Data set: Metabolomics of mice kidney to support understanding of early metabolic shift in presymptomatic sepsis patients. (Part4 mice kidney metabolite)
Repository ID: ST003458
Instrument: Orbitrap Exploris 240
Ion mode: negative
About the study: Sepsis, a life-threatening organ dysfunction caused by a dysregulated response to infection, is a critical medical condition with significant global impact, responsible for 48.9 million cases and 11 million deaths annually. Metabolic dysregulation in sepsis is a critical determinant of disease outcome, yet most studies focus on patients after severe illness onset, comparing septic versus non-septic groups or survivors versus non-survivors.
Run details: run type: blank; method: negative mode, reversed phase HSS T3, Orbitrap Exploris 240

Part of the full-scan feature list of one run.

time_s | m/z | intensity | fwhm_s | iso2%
443 | 389.181 | 2.9e4 | 3 | -
443 | 231.160 | 2.6e4 | 4 | -
443 | 690.694 | 2.5e4 | 8 | -
444 | 241.039 | 5.8e4 | 3 | -
444 | 259.119 | 2.5e4 | 4 | -
444 | 375.932 | 5.3e4 | 3 | -
445 | 112.980 | 2.5e4 | 5 | -
447 | 313.112 | 4.0e4 | 3 | -
448 | 415.954 | 7.5e4 | 3 | -
448 | 431.030 | 5.4e4 | 4 | -
448 | 403.197 | 3.5e4 | 3 | -
448 | 269.140 | 2.7e4 | 7 | -
448 | 152.035 | 3.8e4 | 3 | -
450 | 168.103 | 7.1e4 | 3 | -
450 | 241.039 | 2.7e4 | 3 | -
452 | 185.118 | 9.5e4 | 3 | -
452 | 294.065 | 6.4e4 | 3 | -
452 | 193.985 | 2.8e4 | 3 | -
452 | 328.891 | 2.8e4 | 31 | -
452 | 112.991 | 2.7e4 | 10 | -
452 | 395.892 | 2.6e4 | 11 | -
453 | 188.951 | 4.3e4 | 3 | -
454 | 257.140 | 2.7e4 | 9 | -
454 | 417.213 | 6.7e4 | 4 | -
454 | 147.939 | 2.4e4 | 22 | -
455 | 134.988 | 1.1e5 | 3 | -
455 | 345.155 | 1.0e5 | 3 | -
455 | 152.035 | 7.4e4 | 3 | -
455 | 287.150 | 5.4e4 | 3 | -
455 | 452.849 | 2.8e4 | 33 | -
455 | 744.784 | 2.5e4 | 17 | -
455 | 598.780 | 2.4e4 | 7 | -
456 | 474.083 | 3.4e4 | 3 | -
456 | 159.103 | 4.5e4 | 3 | -
457 | 241.145 | 4.0e4 | 7 | -
458 | 297.171 | 4.4e4 | 6 | -
458 | 251.096 | 4.2e4 | 3 | -
458 | 301.006 | 3.9e4 | 3 | -
458 | 239.129 | 9.6e4 | 3 | -
458 | 221.082 | 9.0e4 | 3 | -
458 | 384.861 | 7.3e4 | 77 | -
458 | 195.139 | 4.8e4 | 3 | -
458 | 470.198 | 2.9e4 | 5 | -
458 | 210.867 | 2.7e4 | 12 | -
459 | 442.167 | 3.8e4 | 19 | -
460 | 325.166 | 3.1e4 | 3 | -
460 | 498.784 | 7.5e4 | 3 | -
460 | 656.715 | 7.0e4 | 13 | -
460 | 413.192 | 5.9e4 | 5 | -
460 | 338.874 | 5.9e4 | 4 | -
460 | 106.944 | 5.3e4 | 7 | -
460 | 175.962 | 4.9e4 | 3 | -
460 | 325.148 | 3.1e4 | 4 | -
460 | 550.799 | 2.9e4 | 12 | -
460 | 602.765 | 2.6e4 | 17 | -
461 | 223.901 | 6.3e4 | 21 | -
461 | 266.919 | 3.5e4 | 24 | -
461 | 355.158 | 2.5e4 | 7 | -
461 | 176.949 | 2.5e4 | 7 | -
461 | 215.922 | 2.4e4 | 7 | -
462 | 329.085 | 1.1e5 | 3 | -
462 | 222.841 | 3.7e4 | 16 | -
462 | 256.921 | 2.6e4 | 24 | -
462 | 129.056 | 2.5e4 | 45 | -
463 | 199.134 | 1.2e5 | 3 | -
463 | 173.118 | 7.4e4 | 4 | -
463 | 377.070 | 6.5e4 | 3 | -
464 | 582.881 | 4.7e4 | 20 | -
464 | 324.908 | 2.7e4 | 4 | -
464 | 293.177 | 2.7e4 | 16 | -
464 | 281.027 | 1.4e5 | 3 | -
464 | 515.823 | 4.4e4 | 9 | -
464 | 500.784 | 3.6e4 | 9 | -
464 | 519.778 | 2.8e4 | 37 | -
464 | 227.129 | 2.8e4 | 7 | -
464 | 365.885 | 2.5e4 | 8 | -
465 | 186.934 | 3.3e4 | 25 | -
465 | 159.947 | 3.0e4 | 7 | -
466 | 416.207 | 9.5e4 | 3 | -
466 | 259.919 | 2.5e4 | 5 | -
466 | 327.164 | 3.8e4 | 4 | -
466 | 541.825 | 3.2e4 | 4 | -
467 | 316.948 | 1.1e5 | 87 | -
467 | 253.145 | 9.9e4 | 5 | -
467 | 411.881 | 5.9e4 | 86 | -
467 | 209.155 | 5.0e4 | 3 | -
467 | 478.777 | 4.7e4 | 87 | -
467 | 744.784 | 3.4e4 | 5 | -
467 | 112.991 | 2.9e4 | 11 | -
468 | 462.877 | 1.0e5 | 95 | -
468 | 507.876 | 3.7e4 | 75 | -
468 | 288.937 | 3.0e4 | 5 | -
468 | 666.841 | 3.0e4 | 36 | -
468 | 511.817 | 2.7e4 | 5 | -
468 | 262.858 | 2.6e4 | 21 | -
468 | 318.872 | 3.1e4 | 44 | -
468 | 312.172 | 2.9e4 | 17 | -
469 | 129.976 | 1.0e5 | 88 | -
469 | 396.891 | 9.6e4 | 84 | -
469 | 309.172 | 6.7e4 | 4 | -
